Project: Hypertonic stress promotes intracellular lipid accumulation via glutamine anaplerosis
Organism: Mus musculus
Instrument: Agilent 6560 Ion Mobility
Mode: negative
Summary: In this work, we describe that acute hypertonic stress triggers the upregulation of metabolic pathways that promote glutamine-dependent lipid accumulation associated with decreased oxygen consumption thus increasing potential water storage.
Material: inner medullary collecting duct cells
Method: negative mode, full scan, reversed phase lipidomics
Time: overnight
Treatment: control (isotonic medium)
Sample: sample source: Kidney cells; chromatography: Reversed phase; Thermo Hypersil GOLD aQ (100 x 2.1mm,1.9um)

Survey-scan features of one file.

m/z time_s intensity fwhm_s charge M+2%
845.5867 643 9.6e3 11 1 -
286.9986 644 1.5e4 41 - -
413.0123 644 1.3e4 321 - -
305.0201 644 9.1e3 6 - -
680.4141 644 8.4e3 7 - -
204.9908 645 1.4e4 322 - -
429.0163 645 1.1e4 30 - -
162.9825 645 1.0e4 88 - -
219.0036 645 9.2e3 19 - -
666.5095 645 7.6e3 59 - -
401.0095 646 1.6e4 46 - -
264.9956 646 1.3e4 17 - -
563.0242 646 1.2e4 322 - -
267.0056 646 9.4e3 29 - -
222.9989 646 8.6e3 112 - -
232.9848 646 8.2e3 193 - -
405.0143 647 1.7e4 279 - -
455.0151 647 1.4e4 352 - -
274.9976 647 1.3e4 24 - -
451.0156 647 1.3e4 153 - -
469.0194 647 1.2e4 305 - -
419.0142 647 1.2e4 54 - -
377.0092 647 1.1e4 28 - -
180.9905 647 1.1e4 277 - -
242.9902 648 1.4e4 91 - -
437.0172 648 1.4e4 344 - -
445.0157 648 1.2e4 145 - -
775.0437 648 9.5e3 330 - -
216.9912 648 9.2e3 136 - -
771.0443 648 9.1e3 37 - -
281.0000 649 1.4e4 246 - -
297.0016 649 1.1e4 85 - -
263.0019 649 1.0e4 27 - -
393.0106 649 1.0e4 159 - -
665.0347 649 9.9e3 324 - -
729.0397 649 9.5e3 324 - -
311.0049 649 8.4e3 133 - -
212.9980 649 8.1e3 26 - -
323.0096 650 1.9e4 276 - -
291.0058 650 1.9e4 280 - -
373.0098 650 1.6e4 352 - -
357.0042 650 1.4e4 315 - -
353.0080 650 1.2e4 137 - -
515.0199 650 1.2e4 39 - -
447.0178 650 1.2e4 271 - -
361.0090 650 1.1e4 164 - -
337.0071 650 1.1e4 27 - -
491.0194 650 1.0e4 44 - -
255.0049 650 8.8e3 7 - -
537.0220 651 1.2e4 290 - -
389.0091 651 1.2e4 191 - -
461.0177 651 1.2e4 88 - -
449.0154 651 1.1e4 330 - -
305.0052 651 1.1e4 7 - -
489.0185 651 1.1e4 321 - -
573.0267 651 1.0e4 312 - -
571.0272 651 1.0e4 172 - -
369.0337 651 9.1e3 9 - -
355.0130 652 1.7e4 281 - -
194.9892 652 1.5e4 93 - -
399.0113 652 1.3e4 165 - -
483.0171 652 1.3e4 61 - -
417.0123 652 1.2e4 277 - -
303.0027 652 1.1e4 102 - -
239.0591 652 9.2e3 5 - -
898.5595 653 1.7e4 8 1 -
226.9964 653 1.5e4 179 - -
363.0085 653 1.3e4 281 - -
529.0239 653 1.3e4 329 - -
321.0078 653 1.1e4 37 - -
383.0118 654 1.5e4 240 - -
192.9907 654 1.3e4 90 - -
395.0108 654 1.2e4 144 - -
754.5025 654 1.1e4 10 - -
336.9987 654 1.1e4 5 - -
567.0242 654 1.1e4 81 - -
279.0028 654 1.1e4 166 - -
493.0208 654 1.0e4 325 - -
605.0297 654 9.7e3 332 - -
741.0397 654 9.7e3 46 - -
218.9953 654 9.2e3 5 - -
863.0521 654 8.4e3 321 - -
351.0067 655 1.5e4 53 - -
307.0032 655 1.4e4 209 - -
487.0186 655 1.4e4 287 - -
497.0208 655 1.3e4 352 - -
473.0144 655 1.2e4 150 - -
379.0088 655 1.2e4 85 - -
283.0031 655 1.1e4 16 - -
341.0049 656 1.8e4 353 - -
301.0041 656 1.5e4 98 - -
339.0067 656 1.5e4 123 - -
359.0025 656 1.3e4 82 - -
415.0145 656 1.3e4 351 - -
257.0030 656 1.1e4 288 - -
397.0124 656 1.1e4 84 - -
224.9982 656 1.1e4 324 - -
655.0342 656 1.0e4 323 - -
782.5328 656 9.4e3 14 - -
309.0003 657 1.7e4 323 - -
1173.7582 657 1.3e4 7 1 -
421.0124 657 1.2e4 302 - -
467.0155 657 1.2e4 160 - -
315.0061 657 1.0e4 67 - -
535.0214 657 1.0e4 170 - -
409.0089 657 9.9e3 38 - -
292.9985 657 9.0e3 30 - -
521.4927 657 7.9e3 10 - -
391.0063 658 1.3e4 174 - -
369.0031 658 1.3e4 72 - -
335.0056 658 1.1e4 147 - -
471.0165 658 1.0e4 53 - -
327.0029 658 1.0e4 172 - -
260.9977 658 9.3e3 13 - -
679.5312 658 9.2e3 6 - -
251.0010 658 8.5e3 12 - -
857.0505 658 8.3e3 322 - -
331.0035 659 1.5e4 127 - -
357.0052 659 1.3e4 18 - -
439.0131 659 1.2e4 182 - -
403.0117 659 1.1e4 147 - -
264.9959 659 1.1e4 12 - -
365.0132 659 1.1e4 8 - -
218.9878 659 8.6e3 6 - -
817.0479 659 8.6e3 295 - -
810.5143 659 8.1e3 4 - -
319.0026 660 1.6e4 313 - -
650.4033 660 1.5e4 8 - -
399.0114 660 1.4e4 8 - -
333.0094 660 1.2e4 225 - -
477.0190 660 1.2e4 66 - -
680.4137 660 1.1e4 7 - -
583.0280 660 1.1e4 327 - -
349.0067 660 1.1e4 171 - -
443.0158 660 1.0e4 123 - -
639.0337 660 1.0e4 323 - -
305.0206 660 1.0e4 7 - -
503.0194 660 1.0e4 57 - -
671.0358 660 9.6e3 324 - -
799.0472 660 9.0e3 124 - -
599.0295 660 8.8e3 20 - -
734.4803 660 8.6e3 7 - -
243.0040 660 8.5e3 8 - -
547.0239 661 1.3e4 330 - -
387.0148 661 1.3e4 54 - -
304.9983 661 1.2e4 9 - -
371.0089 661 1.2e4 16 - -
325.0015 661 1.2e4 152 - -
254.9876 661 1.2e4 18 - -
385.0104 661 1.2e4 319 - -
619.0298 661 1.1e4 328 - -
511.0227 661 1.1e4 354 - -
345.0077 661 1.1e4 173 - -
347.0069 661 1.1e4 52 - -
479.0210 661 1.1e4 51 - -
337.0066 661 1.1e4 10 - -
615.0295 661 1.1e4 234 - -
621.0319 661 1.0e4 143 - -
343.0055 661 1.0e4 237 - -
807.0459 661 1.0e4 247 - -
507.0217 661 9.9e3 157 - -
553.0249 661 9.5e3 27 - -
647.0325 661 9.5e3 339 - -
787.0443 661 9.4e3 282 - -
867.0518 661 8.8e3 242 - -
210.9994 661 7.8e3 49 - -
433.0134 662 1.5e4 103 - -
623.0314 662 1.0e4 85 - -
569.0255 663 1.1e4 298 - -
789.0445 663 9.5e3 307 - -
625.0316 664 1.0e4 89 - -
731.0461 664 8.6e3 5 - -
795.0456 664 8.0e3 25 - -
264.9910 665 9.7e3 5 - -
879.0534 665 8.4e3 72 - -
565.5179 668 2.1e4 12 - -
459.2278 668 1.8e4 12 - -
495.4405 668 1.8e4 11 - -
511.3977 668 1.7e4 9 - -
623.5550 668 1.7e4 10 - -
453.3944 668 1.3e4 10 - -
581.5445 668 1.2e4 8 - -
692.4635 668 1.1e4 6 - -
271.1906 668 1.0e4 70 - -
509.4544 668 1.0e4 8 - -
545.2547 668 1.0e4 7 - -
538.3940 669 2.1e4 6 - -
581.5126 669 2.0e4 11 - -
864.5940 669 1.9e4 7 - -
663.5831 669 1.8e4 9 - -
717.4696 669 1.8e4 9 - -
765.6246 669 1.6e4 10 1 83
723.6097 669 1.5e4 10 - -
523.4712 669 1.5e4 12 - -
481.4260 669 1.4e4 14 - -
723.5730 669 1.3e4 7 - -
780.5162 669 1.3e4 5 - -
383.2792 669 1.3e4 9 - -
637.3343 669 1.3e4 5 - -
415.2320 669 1.2e4 11 - -
591.3355 669 1.2e4 6 - -
539.3940 669 1.2e4 8 - -
649.6079 669 1.2e4 7 - -
425.3255 669 1.2e4 9 - -
635.3144 669 1.2e4 6 - -
647.3328 669 1.1e4 7 - -
599.3133 669 1.1e4 7 - -
549.2783 669 1.1e4 8 - -
327.2162 669 1.1e4 7 - -
614.3099 669 1.1e4 5 - -
467.3719 669 1.1e4 9 - -
515.2468 669 1.1e4 6 - -
643.3396 669 1.1e4 7 - -
259.1178 669 1.1e4 12 - -
626.3032 669 1.0e4 8 - -
439.3777 669 1.0e4 9 - -
630.3109 669 1.0e4 4 - -
487.2882 669 9.9e3 7 - -
287.1157 669 9.9e3 12 - -
688.3457 669 9.4e3 4 - -
427.3048 669 9.4e3 7 - -
621.5448 670 2.2e4 9 - -
489.2711 670 2.2e4 11 - -
511.3241 670 2.1e4 7 - -
718.4768 670 2.1e4 8 - -
705.4687 670 2.0e4 5 - -
111.0450 670 1.9e4 9 - -
757.4852 670 1.9e4 6 - -
679.6177 670 1.7e4 9 - -
707.6018 670 1.7e4 11 1 100
691.5865 670 1.7e4 9 1 -
813.4783 670 1.7e4 8 - -
665.5650 670 1.7e4 9 - -
547.3123 670 1.6e4 8 - -
491.2811 670 1.5e4 9 - -
447.2220 670 1.5e4 8 - -
753.6109 670 1.5e4 9 - -
297.1529 670 1.5e4 9 - -
587.3104 670 1.5e4 8 - -
808.5459 670 1.5e4 7 1 -
807.6576 670 1.5e4 7 1 93
487.2515 670 1.5e4 9 - -
823.6615 670 1.5e4 9 1 79
345.1550 670 1.5e4 9 - -
563.3053 670 1.4e4 5 - -
577.5180 670 1.4e4 10 - -
265.1476 670 1.4e4 8 - -
677.6020 670 1.4e4 6 - -
581.3120 670 1.4e4 8 - -
573.2835 670 1.4e4 7 - -
639.5561 670 1.4e4 9 - -
779.6423 670 1.4e4 9 - -
129.0554 670 1.4e4 10 - -
521.4924 670 1.4e4 11 - -
617.3129 670 1.4e4 8 - -
609.3345 670 1.3e4 7 - -
705.3451 670 1.3e4 7 - -
403.1959 670 1.3e4 9 - -
507.2782 670 1.3e4 7 - -
807.5254 670 1.3e4 6 - -
607.3123 670 1.3e4 5 - -
567.2928 670 1.3e4 6 - -
517.2546 670 1.3e4 7 - -
639.3449 670 1.3e4 5 - -
461.2366 670 1.3e4 9 - -
723.6430 670 1.2e4 7 - -
493.2642 670 1.2e4 6 - -
561.3234 670 1.2e4 7 - -
503.2841 670 1.2e4 9 - -
527.2687 670 1.2e4 8 - -
529.2990 670 1.2e4 7 - -
137.0603 670 1.2e4 4 - -
509.4191 670 1.2e4 8 - -
597.3151 670 1.2e4 5 - -
661.3439 670 1.2e4 7 - -
615.3153 670 1.2e4 7 - -
559.2619 670 1.2e4 4 - -
547.2667 670 1.2e4 4 - -
603.3110 670 1.2e4 7 - -
567.4608 670 1.2e4 9 - -
711.5937 670 1.2e4 8 - -
523.2701 670 1.1e4 7 - -
199.0061 670 1.1e4 7 - -
591.5343 670 1.1e4 6 - -
703.3584 670 1.1e4 5 - -
589.3562 670 1.1e4 6 - -
733.6234 670 1.1e4 6 - -
517.2990 670 1.1e4 8 - -
610.5484 670 1.1e4 9 - -
569.3032 670 1.1e4 6 - -
673.3511 670 1.1e4 8 - -
559.3080 670 1.1e4 4 - -
695.3681 670 1.1e4 6 - -
511.4345 670 1.1e4 9 - -
573.3226 670 1.1e4 7 - -
793.6845 670 1.1e4 8 - -
467.4091 670 1.1e4 9 - -
623.3402 670 1.1e4 5 - -
683.3642 670 1.1e4 5 - -
535.3123 670 1.1e4 6 - -
563.5014 670 1.1e4 6 - -
907.7173 670 1.0e4 6 - -
731.3843 670 1.0e4 5 - -
391.1973 670 1.0e4 5 - -
459.2550 670 1.0e4 7 - -
529.2534 670 1.0e4 6 - -
667.3587 670 1.0e4 4 - -
327.2527 670 1.0e4 9 - -
317.1594 670 1.0e4 9 - -
667.5865 670 1.0e4 7 - -
697.3755 670 1.0e4 5 - -
761.3878 670 1.0e4 5 - -
465.2332 670 9.9e3 7 - -
608.2901 670 9.9e3 5 - -
339.1999 670 9.8e3 7 - -
525.4136 670 9.6e3 9 - -
389.1805 670 9.5e3 7 - -
556.2630 670 9.4e3 5 - -
411.3101 670 9.3e3 8 - -
399.2736 670 9.2e3 9 - -
840.6514 670 8.6e3 5 - -
185.0813 671 2.1e4 9 - -
764.5227 671 2.0e4 9 - -
127.0399 671 1.9e4 9 - -
145.0503 671 1.9e4 9 - -
737.6220 671 1.9e4 10 - -
788.5299 671 1.8e4 6 - -
735.6135 671 1.7e4 10 1 -
793.6539 671 1.7e4 9 - -
649.5744 671 1.6e4 10 - -
613.3184 671 1.6e4 5 - -
758.5297 671 1.6e4 5 1 -
579.5323 671 1.5e4 11 - -
285.2065 671 1.5e4 10 - -
551.4664 671 1.5e4 10 - -
777.6601 671 1.5e4 6 - -
747.3812 671 1.4e4 8 - -
431.2270 671 1.4e4 12 - -
187.0607 671 1.4e4 10 - -
215.0919 671 1.4e4 11 - -
273.1336 671 1.4e4 14 - -
565.3057 671 1.4e4 8 - -
735.6452 671 1.4e4 9 - -
869.5143 671 1.4e4 7 - -
619.3179 671 1.4e4 7 - -
675.3495 671 1.4e4 7 - -
851.6874 671 1.3e4 8 - -
605.3519 671 1.3e4 7 - -
589.2817 671 1.3e4 7 - -
585.3069 671 1.3e4 7 - -
523.5046 671 1.3e4 9 - -
357.1903 671 1.3e4 11 - -
841.5088 671 1.3e4 9 - -
539.4659 671 1.3e4 8 - -
659.3421 671 1.3e4 6 - -
503.2440 671 1.2e4 8 - -
139.0762 671 1.2e4 7 - -
641.3426 671 1.2e4 5 - -
667.5450 671 1.2e4 8 - -
583.3128 671 1.2e4 5 - -
591.2917 671 1.2e4 5 - -
633.3182 671 1.2e4 7 - -
579.2929 671 1.2e4 7 - -
849.6902 671 1.2e4 8 - -
273.0975 671 1.2e4 9 - -
143.0709 671 1.2e4 5 - -
677.3512 671 1.2e4 6 - -
519.2788 671 1.2e4 7 - -
705.5982 671 1.2e4 6 - -
589.3188 671 1.2e4 7 - -
657.3485 671 1.2e4 7 - -
610.3023 671 1.2e4 7 - -
661.5750 671 1.2e4 5 - -
533.2941 671 1.1e4 10 - -
835.6810 671 1.1e4 8 - -
645.3246 671 1.1e4 7 - -
805.6455 671 1.1e4 6 - -
471.2576 671 1.1e4 8 - -
749.3943 671 1.1e4 6 - -
699.3774 671 1.1e4 7 - -
429.2470 671 1.1e4 6 - -
607.3655 671 1.1e4 6 - -
605.2979 671 1.1e4 7 - -
355.2476 671 1.1e4 6 - -
567.4968 671 1.1e4 9 - -
763.6298 671 1.1e4 7 - -
679.3601 671 1.1e4 6 - -
525.2790 671 1.1e4 6 - -
586.2746 671 1.1e4 5 - -
631.3115 671 1.1e4 7 - -
429.2106 671 1.1e4 6 - -
733.3841 671 1.1e4 5 - -
671.3536 671 1.1e4 6 - -
369.2637 671 1.1e4 7 - -
521.2555 671 1.1e4 6 - -
653.3325 671 1.1e4 5 - -
449.2367 671 1.0e4 6 - -
627.3339 671 1.0e4 6 - -
201.0762 671 1.0e4 5 - -
463.2450 671 1.0e4 5 - -
